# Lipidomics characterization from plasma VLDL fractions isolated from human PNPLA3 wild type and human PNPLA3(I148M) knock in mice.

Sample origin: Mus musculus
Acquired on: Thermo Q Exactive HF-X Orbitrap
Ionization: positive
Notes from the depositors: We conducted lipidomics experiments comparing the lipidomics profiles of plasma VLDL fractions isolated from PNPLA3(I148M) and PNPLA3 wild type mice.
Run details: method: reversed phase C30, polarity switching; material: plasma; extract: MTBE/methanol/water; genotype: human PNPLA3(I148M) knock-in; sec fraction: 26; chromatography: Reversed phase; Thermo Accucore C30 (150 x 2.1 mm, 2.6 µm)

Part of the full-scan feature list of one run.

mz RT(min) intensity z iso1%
251.150 12.29 3.1e5 - -
739.014 12.29 3.0e5 - -
244.166 12.29 2.8e5 - -
319.172 12.29 2.8e5 - -
323.145 12.29 2.5e5 - -
683.609 12.30 6.5e5 - -
409.313 12.30 5.9e5 - -
204.098 12.30 5.8e5 - -
237.096 12.30 5.3e5 - -
332.149 12.30 4.8e5 - -
681.579 12.30 3.9e5 - -
236.187 12.30 3.5e5 - -
246.128 12.30 3.5e5 - -
814.715 12.30 3.4e5 - -
362.151 12.30 3.2e5 - -
749.724 12.30 3.2e5 - -
339.345 12.30 3.0e5 - -
241.202 12.30 2.7e5 - -
323.182 12.30 2.4e5 - -
225.134 12.32 6.5e5 - -
209.101 12.32 6.0e5 - -
265.091 12.32 5.1e5 - -
323.298 12.32 4.2e5 - -
556.530 12.32 4.0e5 - -
360.324 12.32 3.4e5 - -
212.149 12.32 2.9e5 - -
336.326 12.32 2.2e5 - -
367.170 12.32 2.1e5 - -
231.093 12.32 2.0e5 - -
283.080 12.33 5.7e5 - -
279.106 12.33 5.7e5 - -
339.139 12.33 4.7e5 - -
227.175 12.33 4.6e5 - -
299.182 12.33 4.2e5 - -
268.102 12.33 3.4e5 - -
230.248 12.33 3.3e5 - -
311.144 12.33 3.2e5 - -
263.125 12.33 3.0e5 - -
229.199 12.33 2.7e5 - -
231.145 12.33 2.7e5 - -
325.198 12.33 2.7e5 - -
229.166 12.33 2.4e5 - -
224.176 12.33 2.3e5 - -
212.159 12.33 2.2e5 - -
248.135 12.33 1.8e5 - -
217.105 12.35 8.7e5 - -
805.623 12.35 7.6e5 - -
213.135 12.35 7.2e5 - -
251.111 12.35 7.1e5 - -
741.555 12.35 6.0e5 - -
269.064 12.35 5.9e5 - -
273.167 12.35 5.4e5 - -
279.218 12.35 4.3e5 - -
725.688 12.35 3.4e5 1 65
209.154 12.35 3.2e5 - -
778.574 12.35 3.1e5 - -
285.167 12.35 2.8e5 - -
331.112 12.35 2.6e5 - -
213.196 12.35 2.5e5 - -
299.258 12.35 2.3e5 - -
205.145 12.35 2.1e5 - -
437.361 12.35 2.0e5 - -
235.155 12.35 1.9e5 - -
716.552 12.35 1.8e5 - -
422.342 12.36 6.8e5 - -
734.513 12.36 5.3e5 1 50
445.368 12.36 5.1e5 - -
744.674 12.36 4.4e5 - -
763.536 12.36 4.4e5 - -
282.279 12.36 4.1e5 - -
355.282 12.36 3.9e5 - -
413.266 12.36 3.5e5 - -
333.300 12.36 3.2e5 - -
325.161 12.36 3.1e5 - -
306.272 12.36 2.9e5 - -
613.519 12.36 2.7e5 - -
521.504 12.37 8.4e5 - -
337.104 12.37 8.4e5 1 24
239.186 12.37 7.2e5 - -
303.117 12.37 6.6e5 - -
679.575 12.37 6.3e5 - -
211.192 12.37 5.5e5 - -
386.378 12.37 5.5e5 - -
346.333 12.37 4.9e5 - -
353.154 12.37 4.8e5 - -
395.351 12.37 4.7e5 - -
429.373 12.37 4.4e5 - -
381.149 12.37 4.2e5 - -
439.382 12.37 3.5e5 - -
517.256 12.37 3.0e5 - -
315.177 12.37 3.0e5 - -
796.583 12.37 2.7e5 - -
244.140 12.37 2.6e5 - -
207.124 12.37 2.5e5 - -
213.110 12.37 2.2e5 - -
241.166 12.37 2.1e5 - -
756.681 12.37 2.1e5 - -
661.528 12.37 2.0e5 - -
276.107 12.37 1.7e5 - -
739.600 12.39 8.5e5 1 57
215.125 12.39 4.9e5 - -
392.313 12.39 3.9e5 - -
408.368 12.39 3.6e5 - -
299.110 12.39 3.2e5 - -
282.117 12.39 2.7e5 - -
430.364 12.39 2.5e5 - -
214.130 12.39 2.4e5 - -
567.492 12.39 2.0e5 - -
237.134 12.39 1.9e5 - -
533.541 12.39 1.8e5 - -
283.224 12.39 1.7e5 - -
203.150 12.39 1.6e5 - -
327.250 12.40 8.4e5 - -
721.586 12.40 4.8e5 - -
206.103 12.40 4.2e5 - -
754.537 12.40 3.5e5 - -
233.078 12.40 3.2e5 - -
304.249 12.40 3.1e5 - -
754.723 12.40 2.6e5 - -
283.176 12.40 2.5e5 - -
215.079 12.40 2.4e5 - -
221.176 12.40 2.0e5 - -
266.173 12.40 1.9e5 - -
295.187 12.40 1.8e5 - -
637.625 12.40 1.6e5 - -
212.176 12.40 1.6e5 - -
226.174 12.42 4.2e5 - -
285.131 12.42 3.9e5 - -
411.351 12.42 2.9e5 - -
376.318 12.42 2.9e5 - -
341.193 12.42 2.3e5 - -
371.277 12.42 2.3e5 - -
276.119 12.42 2.1e5 - -
409.255 12.42 1.9e5 - -
359.167 12.42 1.9e5 - -
350.298 12.42 1.7e5 - -
297.122 12.42 1.6e5 - -
213.087 12.42 1.5e5 - -
250.178 12.43 5.6e5 - -
680.578 12.43 3.4e5 - -
393.320 12.43 2.6e5 - -
443.183 12.43 1.8e5 - -
786.685 12.45 3.7e5 - -
406.329 12.45 3.0e5 - -
310.235 12.45 2.8e5 - -
252.145 12.45 1.9e5 - -
786.505 12.47 6.7e5 1 51
761.689 12.47 3.4e5 1 58
303.180 12.47 3.0e5 - -
623.504 12.47 2.6e5 - -
253.202 12.47 2.3e5 - -
313.117 12.47 1.5e5 - -
251.186 12.48 3.1e5 - -
344.228 12.48 2.4e5 - -
226.191 12.49 2.4e5 - -
243.109 12.49 2.4e5 - -
920.610 12.51 4.6e5 - -
782.411 12.51 4.4e5 - -
644.495 12.51 4.0e5 - -
806.058 12.51 3.6e5 - -
940.528 12.51 3.4e5 - -
615.487 12.51 3.3e5 - -
410.762 12.52 8.7e5 - -
872.539 12.52 7.4e5 - -
826.607 12.52 7.3e5 - -
782.158 12.52 6.1e5 1 56
430.380 12.52 3.8e5 - -
783.388 12.52 3.5e5 - -
242.035 12.52 2.2e5 - -
801.544 12.54 7.9e5 2 92
527.435 12.54 3.7e5 - -
700.606 12.54 3.2e5 - -
261.066 12.55 4.7e5 - -
783.967 12.55 3.0e5 - -
1195.835 12.57 5.4e5 2 90
866.521 12.57 4.6e5 - -
827.609 12.57 3.8e5 - -
688.520 12.57 2.4e5 - -
1184.842 12.58 7.6e5 2 109
363.310 12.58 2.0e5 - -
301.491 12.58 1.9e5 - -
411.263 12.60 6.2e5 - -
215.114 12.60 3.8e5 - -
253.141 12.60 3.4e5 - -
703.658 12.60 3.2e5 - -
873.541 12.60 3.2e5 - -
787.583 12.60 3.2e5 - -
672.525 12.60 2.8e5 - -
204.117 12.60 1.9e5 - -
549.536 12.61 3.1e5 - -
775.697 12.61 2.5e5 - -
202.148 12.62 6.6e5 - -
807.069 12.62 5.5e5 - -
202.398 12.62 3.9e5 - -
288.253 12.62 3.5e5 - -
237.171 12.62 3.2e5 - -
817.558 12.62 3.1e5 - -
323.298 12.62 2.8e5 - -
265.004 12.62 2.7e5 - -
206.103 12.62 2.7e5 - -
